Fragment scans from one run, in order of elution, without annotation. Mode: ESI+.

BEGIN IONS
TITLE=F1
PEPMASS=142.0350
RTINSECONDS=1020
56.9429 20
72.9376 58
84.9600 41
90.9480 32
100.0247 21
105.0035 23
113.0191 17
113.9638 100
128.0193 48
131.9742 76
END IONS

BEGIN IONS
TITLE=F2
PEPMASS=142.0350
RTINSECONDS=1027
56.9429 21
72.9376 54
84.9601 31
90.9481 31
100.0247 26
105.0036 24
113.9639 100
118.0352 16
128.0194 48
131.9744 74
END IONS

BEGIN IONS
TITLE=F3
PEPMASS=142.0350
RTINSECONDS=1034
56.9429 23
64.9298 18
72.9376 53
84.9601 37
90.9481 33
100.0247 23
105.0035 21
113.9639 100
128.0194 42
131.9743 74
END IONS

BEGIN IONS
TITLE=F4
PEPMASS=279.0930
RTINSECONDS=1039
57.0704 1
149.0233 14
150.0259 1
219.0568 4
247.1302 14
248.1341 1
265.1389 1
279.0931 100
END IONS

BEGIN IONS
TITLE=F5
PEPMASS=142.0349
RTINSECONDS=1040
56.9429 21
72.9376 53
84.9601 36
90.9481 35
100.0247 22
105.0035 22
113.0191 15
113.9639 100
128.0193 49
131.9742 74
END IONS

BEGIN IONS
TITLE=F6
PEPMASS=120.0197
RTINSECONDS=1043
68.9827 8
84.9602 16
86.9932 24
87.9941 9
88.9531 29
91.0547 72
105.0036 100
106.0044 35
107.0012 15
120.0201 11
END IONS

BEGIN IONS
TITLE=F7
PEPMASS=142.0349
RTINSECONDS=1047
56.9429 19
72.9376 53
84.9601 46
90.9481 35
100.0247 19
102.9706 16
105.0036 22
113.9639 100
128.0193 48
131.9743 76
END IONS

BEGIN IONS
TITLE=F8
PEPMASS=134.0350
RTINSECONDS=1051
84.9601 57
86.9931 23
102.9705 14
105.0035 100
106.0042 21
107.0011 9
119.0190 56
120.0199 14
123.0139 37
124.0148 9
END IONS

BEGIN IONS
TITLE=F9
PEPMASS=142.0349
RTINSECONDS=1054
56.9428 21
72.9376 56
84.9601 40
90.9480 33
100.0246 25
105.0035 26
113.9639 100
118.0350 15
128.0193 50
131.9742 77
END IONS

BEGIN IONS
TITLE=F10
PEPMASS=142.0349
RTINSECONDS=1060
56.9428 21
72.9376 54
84.9601 34
90.9480 39
100.0246 26
105.0035 28
113.9638 100
118.0350 17
128.0193 48
131.9742 77
END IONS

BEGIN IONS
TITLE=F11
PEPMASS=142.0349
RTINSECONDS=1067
56.9428 19
72.9376 55
84.9600 32
90.9480 34
100.0247 24
105.0035 26
113.9638 100
118.0349 17
128.0193 49
131.9742 77
END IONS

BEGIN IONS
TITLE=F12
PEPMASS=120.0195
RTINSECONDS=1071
60.9582 6
84.9600 10
86.9930 22
88.9529 30
91.0548 71
92.0577 8
105.0035 100
106.0043 34
106.9633 9
107.0009 14
END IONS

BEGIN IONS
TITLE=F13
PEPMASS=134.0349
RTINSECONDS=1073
68.9827 9
84.9601 57
86.9931 24
102.9706 14
105.0036 100
106.0042 21
107.0011 9
119.0191 54
120.0199 13
123.0140 36
END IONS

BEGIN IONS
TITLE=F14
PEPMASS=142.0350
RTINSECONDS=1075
56.9428 22
72.9376 54
84.9601 38
90.9480 34
100.0246 25
105.0035 24
113.9639 100
118.0350 15
128.0193 47
131.9742 71
END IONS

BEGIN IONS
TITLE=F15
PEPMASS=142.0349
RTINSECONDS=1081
56.9429 22
72.9376 53
84.9601 39
90.9481 32
100.0246 23
105.0036 28
113.9639 100
118.0351 17
128.0194 53
131.9743 71
END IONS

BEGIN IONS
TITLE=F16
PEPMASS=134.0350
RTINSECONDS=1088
68.9826 8
84.9601 49
86.9931 23
102.9705 15
105.0035 100
106.0042 20
107.0011 9
119.0190 51
120.0198 15
123.0139 38
END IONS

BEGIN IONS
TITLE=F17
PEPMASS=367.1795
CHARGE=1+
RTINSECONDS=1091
187.0283 21
205.0387 15
227.0591 7
313.1444 4
331.1179 4
331.1583 83
332.1617 9
349.1685 100
350.1714 9
367.1791 86
END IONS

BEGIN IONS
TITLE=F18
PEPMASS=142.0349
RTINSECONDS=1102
56.9429 21
72.9376 50
84.9601 40
90.9481 36
100.0247 25
105.0036 24
113.9639 100
118.0350 14
128.0194 44
131.9743 73
END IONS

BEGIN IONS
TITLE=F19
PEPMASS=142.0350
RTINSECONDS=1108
56.9429 23
72.9376 52
84.9601 41
90.9480 34
100.0246 29
105.0036 23
113.0191 16
113.9639 100
128.0194 48
131.9743 75
END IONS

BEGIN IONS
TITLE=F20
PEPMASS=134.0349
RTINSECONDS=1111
68.9826 8
84.9601 44
86.9930 26
102.9705 15
105.0035 100
106.0042 20
107.0011 10
119.0190 52
120.0198 13
123.0139 34
END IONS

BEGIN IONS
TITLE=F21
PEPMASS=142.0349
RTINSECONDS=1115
56.9428 20
72.9376 53
84.9601 35
90.9480 36
100.0246 29
105.0035 26
113.0190 16
113.9638 100
128.0192 51
131.9742 71
END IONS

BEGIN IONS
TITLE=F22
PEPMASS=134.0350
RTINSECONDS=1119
68.9826 8
84.9601 44
86.9930 24
102.9705 12
105.0035 100
106.0042 19
107.0010 10
119.0191 53
120.0199 12
123.0139 36
END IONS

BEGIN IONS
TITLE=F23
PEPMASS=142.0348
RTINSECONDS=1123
56.9428 21
72.9376 54
84.9601 41
90.9480 36
100.0246 30
105.0035 27
113.9638 100
118.0351 18
128.0193 56
131.9742 76
END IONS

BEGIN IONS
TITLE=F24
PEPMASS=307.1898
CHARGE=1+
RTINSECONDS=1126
71.0861 98
99.0808 100
105.0702 25
145.1013 70
173.0959 41
225.1636 30
243.1743 80
271.1693 36
289.1796 44
307.1877 61
END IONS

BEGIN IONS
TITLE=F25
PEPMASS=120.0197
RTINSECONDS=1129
84.9600 15
86.9931 24
88.9531 32
91.0546 58
102.9703 7
105.0035 100
106.0043 32
106.9636 9
107.0012 15
120.0201 10
END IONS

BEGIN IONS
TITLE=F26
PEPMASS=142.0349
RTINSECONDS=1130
56.9429 23
72.9376 50
84.9601 35
90.9480 32
100.0247 24
105.0036 26
113.9639 100
118.0351 18
128.0193 55
131.9743 75
END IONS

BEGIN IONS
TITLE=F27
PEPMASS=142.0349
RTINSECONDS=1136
56.9429 18
72.9376 52
84.9601 28
90.9480 31
100.0246 28
105.0035 27
113.9638 100
118.0351 18
128.0193 46
131.9742 71
END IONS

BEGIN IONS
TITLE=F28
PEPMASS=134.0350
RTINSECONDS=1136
84.9601 41
86.9931 24
102.9705 10
105.0035 100
106.0042 20
107.0010 10
119.0190 53
120.0198 13
123.0139 38
124.0147 9
END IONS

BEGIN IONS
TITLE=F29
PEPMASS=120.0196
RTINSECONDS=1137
68.9826 10
84.9601 17
86.9931 22
88.9531 27
91.0546 59
92.0579 11
105.0035 100
106.0041 25
107.0010 12
120.0200 12
END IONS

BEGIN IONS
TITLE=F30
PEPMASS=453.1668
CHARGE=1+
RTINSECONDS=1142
65.0825 14
65.0864 5
311.2067 2
320.0500 1
453.1673 100
END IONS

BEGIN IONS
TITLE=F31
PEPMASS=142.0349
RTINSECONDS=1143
56.9428 21
72.9376 55
84.9601 38
90.9480 40
100.0246 29
105.0035 26
113.9639 100
118.0350 17
128.0193 55
131.9742 78
END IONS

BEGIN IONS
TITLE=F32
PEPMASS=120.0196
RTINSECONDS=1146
68.9824 10
84.9601 12
86.9931 18
88.9529 30
91.0545 62
92.0578 6
105.0036 100
106.0043 26
107.0011 12
120.0202 8
END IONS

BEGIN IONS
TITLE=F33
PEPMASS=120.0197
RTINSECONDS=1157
68.9825 6
84.9599 14
86.9931 25
88.9529 28
91.0546 51
105.0035 100
106.0042 32
106.9635 8
107.0010 14
120.0200 7
END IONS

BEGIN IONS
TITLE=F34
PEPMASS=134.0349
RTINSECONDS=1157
68.9826 9
84.9600 44
86.9930 26
102.9705 14
105.0035 100
106.0042 19
107.0011 10
119.0190 52
120.0198 13
123.0138 34
END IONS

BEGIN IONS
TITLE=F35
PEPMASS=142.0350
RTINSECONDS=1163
56.9428 21
72.9376 54
84.9601 39
90.9481 34
100.0246 25
105.0036 25
113.9639 100
118.0351 16
128.0193 53
131.9743 75
END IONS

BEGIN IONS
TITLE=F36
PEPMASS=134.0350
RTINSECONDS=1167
68.9827 9
84.9601 46
86.9931 26
102.9706 13
105.0036 100
106.0043 20
107.0012 11
119.0191 57
120.0200 14
123.0140 37
END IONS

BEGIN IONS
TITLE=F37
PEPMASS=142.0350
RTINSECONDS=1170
56.9428 21
72.9375 54
84.9601 33
90.9480 30
100.0246 26
105.0034 24
113.9638 100
118.0350 17
128.0192 56
131.9742 80
END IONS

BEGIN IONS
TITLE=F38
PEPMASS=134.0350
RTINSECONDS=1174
68.9826 8
84.9601 40
86.9930 23
102.9705 11
105.0035 100
106.0042 20
107.0011 9
119.0190 53
120.0198 13
123.0139 36
END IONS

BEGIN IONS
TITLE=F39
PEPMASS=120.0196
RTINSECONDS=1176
67.0256 8
84.9599 15
86.9930 27
88.9529 31
91.0545 46
105.0035 100
106.0043 31
106.9631 10
107.0010 13
120.0201 7
END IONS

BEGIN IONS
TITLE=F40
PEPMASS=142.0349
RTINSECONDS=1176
56.9428 20
72.9375 56
84.9600 26
90.9480 33
100.0246 29
105.0035 29
113.9638 100
118.0350 17
128.0192 56
131.9742 73
END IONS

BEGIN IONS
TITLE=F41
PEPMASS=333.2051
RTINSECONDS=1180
67.0547 8
79.0547 12
81.0703 8
93.0701 12
99.0808 7
149.1325 13
177.1274 8
297.1847 8
315.1949 8
333.2039 100
END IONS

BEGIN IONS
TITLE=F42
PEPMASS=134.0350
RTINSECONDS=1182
84.9601 47
86.9931 25
102.9705 13
105.0035 100
106.0042 18
107.0010 9
119.0190 54
120.0198 13
123.0139 35
124.0147 7
END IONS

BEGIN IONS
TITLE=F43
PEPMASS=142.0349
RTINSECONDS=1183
56.9429 22
72.9376 55
84.9601 34
90.9481 34
100.0247 29
105.0035 29
113.9639 100
118.0350 17
128.0193 54
131.9743 75
END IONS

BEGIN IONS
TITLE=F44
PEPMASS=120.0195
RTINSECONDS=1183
67.0245 10
68.9825 9
84.9600 12
86.9930 24
88.9529 21
91.0545 47
105.0035 100
106.0042 30
107.0012 15
120.0200 7
END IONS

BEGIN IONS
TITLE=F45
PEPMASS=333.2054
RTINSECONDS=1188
79.0547 8
81.0703 7
95.0860 9
123.0804 8
149.1326 9
151.0751 7
209.1174 12
297.1850 10
315.1945 13
333.2031 100
END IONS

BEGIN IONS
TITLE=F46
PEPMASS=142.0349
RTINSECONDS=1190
56.9428 19
72.9376 48
84.9601 33
90.9480 33
100.0246 28
105.0035 23
113.9638 100
118.0350 17
128.0192 55
131.9742 72
END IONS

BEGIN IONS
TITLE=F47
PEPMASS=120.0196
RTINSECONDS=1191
68.9828 7
84.9601 16
86.9929 27
88.9528 36
91.0545 53
105.0035 100
106.0043 34
106.9632 11
107.0009 16
120.0196 7
END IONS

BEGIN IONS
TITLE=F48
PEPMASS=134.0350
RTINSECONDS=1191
84.9601 42
86.9931 23
102.9705 11
105.0035 100
106.0042 21
107.0011 10
119.0190 52
120.0199 12
123.0139 36
124.0147 8
END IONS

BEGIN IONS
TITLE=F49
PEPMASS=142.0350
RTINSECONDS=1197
56.9429 20
72.9376 50
84.9601 33
90.9481 32
100.0246 27
105.0036 26
113.9639 100
118.0350 15
128.0193 51
131.9743 73
END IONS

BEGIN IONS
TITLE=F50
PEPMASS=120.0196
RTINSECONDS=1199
84.9601 13
86.9931 21
88.9530 40
91.0546 49
92.0580 10
105.0036 100
106.0044 31
106.9633 11
107.0010 14
120.0198 11
END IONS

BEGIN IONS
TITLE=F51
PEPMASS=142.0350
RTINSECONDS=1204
56.9428 22
72.9376 52
84.9601 39
90.9480 37
100.0246 30
105.0035 27
113.9638 100
118.0350 15
128.0193 55
131.9742 77
END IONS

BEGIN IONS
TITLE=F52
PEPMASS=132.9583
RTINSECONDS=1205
68.9826 8
86.9930 24
90.9480 4
91.0243 7
101.0085 3
105.0035 100
106.0041 4
109.0347 4
119.0190 63
123.0139 36
END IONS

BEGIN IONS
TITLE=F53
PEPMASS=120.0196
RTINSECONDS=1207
68.9826 8
84.9600 14
86.9931 23
88.9529 28
91.0545 53
92.0581 7
105.0035 100
106.0041 32
107.0011 12
120.0202 9
END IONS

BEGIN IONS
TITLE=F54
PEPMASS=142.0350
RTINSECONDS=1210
56.9429 19
72.9376 51
84.9601 33
90.9481 36
100.0247 28
105.0036 26
113.9639 100
118.0351 18
128.0194 53
131.9743 72
END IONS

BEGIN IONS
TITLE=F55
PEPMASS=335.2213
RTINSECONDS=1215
67.0548 46
79.0547 34
93.0702 43
95.0859 36
139.0755 61
151.1483 36
179.1431 39
255.1334 39
264.1388 36
335.2202 100
END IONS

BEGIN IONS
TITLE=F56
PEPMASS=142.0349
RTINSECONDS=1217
56.9429 20
72.9376 49
84.9601 34
90.9481 32
100.0246 27
105.0036 27
113.9639 100
118.0351 17
128.0193 56
131.9743 70
END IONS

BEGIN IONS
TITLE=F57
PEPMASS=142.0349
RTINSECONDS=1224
56.9428 20
72.9375 58
84.9600 38
90.9480 37
100.0245 30
105.0034 29
113.9638 100
118.0350 21
128.0192 58
131.9741 83
END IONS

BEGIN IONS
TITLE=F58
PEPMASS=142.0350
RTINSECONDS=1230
56.9429 22
72.9376 54
84.9601 39
90.9481 35
100.0246 29
105.0035 31
113.9639 100
118.0351 18
128.0193 60
131.9743 73
END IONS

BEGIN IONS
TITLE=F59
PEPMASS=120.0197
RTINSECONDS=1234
68.9827 7
84.9602 17
86.9931 27
88.9530 27
91.0547 46
92.0580 8
105.0036 100
106.0042 35
107.0010 16
120.0199 9
END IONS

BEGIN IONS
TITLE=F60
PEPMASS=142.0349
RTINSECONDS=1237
56.9428 21
72.9375 53
84.9600 31
90.9480 32
100.0245 27
105.0035 23
113.9638 100
118.0350 17
128.0192 51
131.9741 71
END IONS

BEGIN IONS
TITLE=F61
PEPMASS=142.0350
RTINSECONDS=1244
56.9428 23
72.9376 52
84.9601 39
90.9480 32
100.0246 27
105.0035 25
113.9638 100
118.0350 18
128.0193 52
131.9742 72
END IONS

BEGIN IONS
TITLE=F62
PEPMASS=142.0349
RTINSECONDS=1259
56.9429 22
72.9376 54
84.9601 33
90.9481 36
100.0246 29
105.0035 28
113.9639 100
118.0351 17
128.0193 57
131.9743 75
END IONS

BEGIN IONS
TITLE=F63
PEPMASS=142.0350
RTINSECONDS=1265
56.9428 20
72.9376 53
84.9601 28
90.9480 33
100.0246 31
105.0035 28
113.9639 100
118.0351 18
128.0193 61
131.9743 73
END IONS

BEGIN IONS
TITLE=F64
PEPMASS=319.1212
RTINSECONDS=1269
84.9582 75
84.9640 21
102.9685 19
147.0783 10
173.0961 9
217.1586 19
265.1954 12
283.2056 35
301.2162 66
319.1216 100
END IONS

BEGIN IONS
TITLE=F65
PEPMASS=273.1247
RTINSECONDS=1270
57.0705 44
62.0605 52
124.0310 29
126.9032 30
139.1116 73
203.1293 59
217.1435 84
254.1425 100
END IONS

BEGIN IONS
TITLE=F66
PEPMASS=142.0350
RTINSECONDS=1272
56.9429 18
72.9376 51
84.9601 31
90.9481 32
100.0246 25
105.0036 28
113.9639 100
118.0351 17
128.0194 54
131.9743 75
END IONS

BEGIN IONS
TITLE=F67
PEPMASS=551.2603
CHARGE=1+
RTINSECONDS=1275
158.9966 16
177.0073 15
199.0271 6
275.0439 14
293.0540 35
295.1044 7
311.0644 8
315.1629 53
413.1488 6
551.2584 100
END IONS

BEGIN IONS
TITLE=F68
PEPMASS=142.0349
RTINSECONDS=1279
56.9429 22
72.9376 50
84.9601 31
90.9481 36
100.0247 28
105.0036 24
113.9639 100
118.0351 17
128.0193 53
131.9743 71
END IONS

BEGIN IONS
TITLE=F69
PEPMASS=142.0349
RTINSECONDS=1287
56.9428 21
72.9376 58
84.9601 25
90.9480 35
100.0246 31
105.0035 29
113.9639 100
118.0350 17
128.0193 62
131.9742 76
END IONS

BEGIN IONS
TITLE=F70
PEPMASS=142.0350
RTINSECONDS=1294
56.9429 22
72.9376 52
84.9601 34
90.9480 32
100.0246 29
105.0036 28
113.9639 100
118.0351 16
128.0193 50
131.9743 74
END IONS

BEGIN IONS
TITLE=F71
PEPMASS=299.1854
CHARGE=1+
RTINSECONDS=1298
153.0397 19
167.0189 8
169.0346 36
185.0295 43
217.1070 5
233.1020 5
235.1178 100
236.1194 13
251.1127 21
299.1855 10
END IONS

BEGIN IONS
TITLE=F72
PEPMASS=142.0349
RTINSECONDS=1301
56.9428 19
72.9376 55
84.9601 35
90.9480 36
100.0246 28
105.0035 26
113.9638 100
118.0350 17
128.0192 54
131.9742 75
END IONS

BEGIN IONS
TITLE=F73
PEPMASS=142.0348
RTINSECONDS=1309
56.9429 21
72.9376 53
84.9601 28
90.9481 34
100.0247 28
105.0036 26
113.9639 100
118.0352 18
128.0193 58
131.9743 78
END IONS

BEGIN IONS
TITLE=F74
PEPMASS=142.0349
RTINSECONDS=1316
56.9429 21
72.9376 51
84.9601 29
90.9481 35
100.0246 29
105.0036 28
113.9639 100
118.0351 16
128.0193 52
131.9743 72
END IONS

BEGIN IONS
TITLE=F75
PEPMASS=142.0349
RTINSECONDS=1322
56.9428 21
72.9376 54
84.9600 38
90.9480 33
100.0246 25
105.0035 27
113.9638 100
118.0350 18
128.0193 54
131.9742 69
END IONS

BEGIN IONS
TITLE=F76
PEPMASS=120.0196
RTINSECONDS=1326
65.9114 21
68.9827 9
84.9599 13
86.9931 19
88.9530 38
91.0545 35
105.0036 100
106.0044 31
106.9634 15
107.0010 12
END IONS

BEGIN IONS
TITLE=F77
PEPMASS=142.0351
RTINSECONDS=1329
56.9428 21
72.9375 56
84.9600 28
90.9480 33
100.0246 27
105.0035 26
113.9638 100
118.0350 17
128.0192 51
131.9742 75
END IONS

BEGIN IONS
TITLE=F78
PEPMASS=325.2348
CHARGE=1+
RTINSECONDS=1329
57.0704 3
69.0704 4
81.0701 2
83.0858 4
95.0858 3
97.1016 4
123.1174 2
141.1273 2
263.2003 3
325.2352 100
END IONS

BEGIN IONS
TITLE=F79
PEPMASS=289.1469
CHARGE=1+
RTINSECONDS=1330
56.9653 3
57.0704 3
71.0861 1
97.9696 2
106.0864 3
107.0495 1
111.1170 1
119.0855 2
185.0482 1
289.1474 100
END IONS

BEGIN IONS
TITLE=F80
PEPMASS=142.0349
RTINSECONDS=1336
56.9428 20
72.9376 50
84.9601 26
90.9481 32
100.0247 26
105.0035 22
113.9639 100
118.0351 15
128.0193 48
131.9743 73
END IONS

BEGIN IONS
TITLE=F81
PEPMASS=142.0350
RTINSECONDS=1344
56.9428 19
72.9376 55
84.9601 28
90.9481 31
100.0247 23
105.0035 20
113.9639 100
118.0351 14
128.0194 46
131.9743 76
END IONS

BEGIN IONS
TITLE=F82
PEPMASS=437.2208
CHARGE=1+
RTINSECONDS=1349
260.1506 3
317.1788 100
318.1822 9
335.1893 67
336.1928 6
358.2029 3
377.2000 2
391.2154 25
392.2185 2
END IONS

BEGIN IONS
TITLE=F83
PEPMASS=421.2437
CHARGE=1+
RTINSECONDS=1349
161.0296 79
301.2012 55
302.2027 9
319.2122 100
320.2145 17
337.2224 54
338.2252 11
357.2410 10
375.2379 25
421.2424 13
END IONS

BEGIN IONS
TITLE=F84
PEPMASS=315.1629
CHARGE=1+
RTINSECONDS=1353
56.9654 1
66.0637 1
69.0704 1
315.1628 100
END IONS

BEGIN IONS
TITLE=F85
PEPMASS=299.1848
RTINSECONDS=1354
169.0350 1
185.0293 1
235.1175 2
299.1850 100
END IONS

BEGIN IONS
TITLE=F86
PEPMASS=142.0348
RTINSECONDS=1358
56.9429 23
72.9376 53
84.9601 28
90.9481 34
100.0247 23
105.0036 23
113.9639 100
118.0351 14
128.0193 46
131.9743 75
END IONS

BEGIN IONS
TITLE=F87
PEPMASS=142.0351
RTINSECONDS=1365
56.9428 21
72.9376 54
84.9601 21
90.9480 34
100.0246 20
105.0035 23
113.9638 100
118.0350 13
128.0193 44
131.9742 70
END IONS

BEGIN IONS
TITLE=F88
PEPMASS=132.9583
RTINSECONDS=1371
68.9826 10
86.9931 29
90.9480 6
91.0243 7
104.9635 4
105.0035 100
106.0042 4
109.0348 4
119.0190 63
123.0139 34
END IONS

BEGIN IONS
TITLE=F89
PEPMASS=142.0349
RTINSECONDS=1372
56.9429 20
72.9376 52
84.9601 30
90.9481 35
100.0247 24
105.0036 21
113.9639 100
118.0351 14
128.0193 46
131.9743 76
END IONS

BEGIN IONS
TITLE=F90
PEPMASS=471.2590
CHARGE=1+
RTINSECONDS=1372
161.0295 21
351.2170 100
352.2193 17
369.2276 77
370.2302 13
387.2387 5
392.2433 2
425.2541 9
426.2576 2
471.2607 2
END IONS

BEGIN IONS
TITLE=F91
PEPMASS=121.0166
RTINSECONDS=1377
60.9580 12
84.9600 18
88.9529 100
88.9904 10
97.0076 10
106.0044 18
106.9632 35
107.0011 47
111.0236 8
121.0166 10
END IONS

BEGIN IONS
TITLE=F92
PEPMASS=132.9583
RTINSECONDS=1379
68.9827 10
72.9376 4
86.9931 28
90.9481 7
91.0244 7
105.0036 100
106.0043 4
109.0349 5
119.0191 66
123.0140 35
END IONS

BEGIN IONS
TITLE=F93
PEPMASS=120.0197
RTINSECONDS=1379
68.9826 8
84.9601 12
86.9930 18
88.9530 37
91.0545 28
105.0036 100
106.0043 31
106.9637 13
107.0014 14
120.0203 7
END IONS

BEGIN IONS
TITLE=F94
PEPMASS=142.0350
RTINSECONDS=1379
56.9429 21
72.9376 51
84.9601 24
90.9481 33
100.0247 24
105.0035 21
113.9639 100
118.0351 13
128.0193 43
131.9743 71
END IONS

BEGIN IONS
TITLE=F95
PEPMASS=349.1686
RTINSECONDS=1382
65.9353 2
84.9602 35
102.9706 8
120.9809 3
123.0809 2
179.1430 9
289.1481 1
293.2112 5
331.2630 2
349.1687 100
END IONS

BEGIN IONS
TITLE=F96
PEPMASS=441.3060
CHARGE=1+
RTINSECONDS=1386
266.2840 71
267.2874 57
268.2908 100
284.2948 24
285.2979 22
286.3011 51
366.2672 11
422.2932 45
423.2947 9
441.3051 21
END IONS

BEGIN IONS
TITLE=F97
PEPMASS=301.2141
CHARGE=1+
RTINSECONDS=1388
51.0197 39
57.0704 51
62.0606 54
71.0858 65
77.0086 52
83.0857 45
89.0598 69
272.2938 100
273.2956 54
283.1721 40
END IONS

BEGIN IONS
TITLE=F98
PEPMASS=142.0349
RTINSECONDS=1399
56.9428 20
72.9376 54
84.9601 30
90.9480 33
100.0246 25
105.0035 25
113.9638 100
118.0350 13
128.0193 51
131.9742 77
END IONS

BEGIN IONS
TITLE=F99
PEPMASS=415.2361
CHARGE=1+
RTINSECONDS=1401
149.0119 4
295.1936 18
313.2048 89
314.2080 8
331.2153 100
332.2190 9
369.2308 23
370.2343 3
387.2411 9
415.2365 33
END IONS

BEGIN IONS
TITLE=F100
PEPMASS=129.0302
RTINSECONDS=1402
64.9700 4
64.9738 7
69.0703 12
83.0859 4
99.0033 4
113.0191 31
115.0147 100
116.9721 4
127.0345 26
129.0300 4
END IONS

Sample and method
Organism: Pavona decussata
Mass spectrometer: ThermoTM Q-ExactiveTM mass spectrometer
Preparation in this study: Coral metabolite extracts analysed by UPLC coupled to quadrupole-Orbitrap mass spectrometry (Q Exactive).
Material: coral
Data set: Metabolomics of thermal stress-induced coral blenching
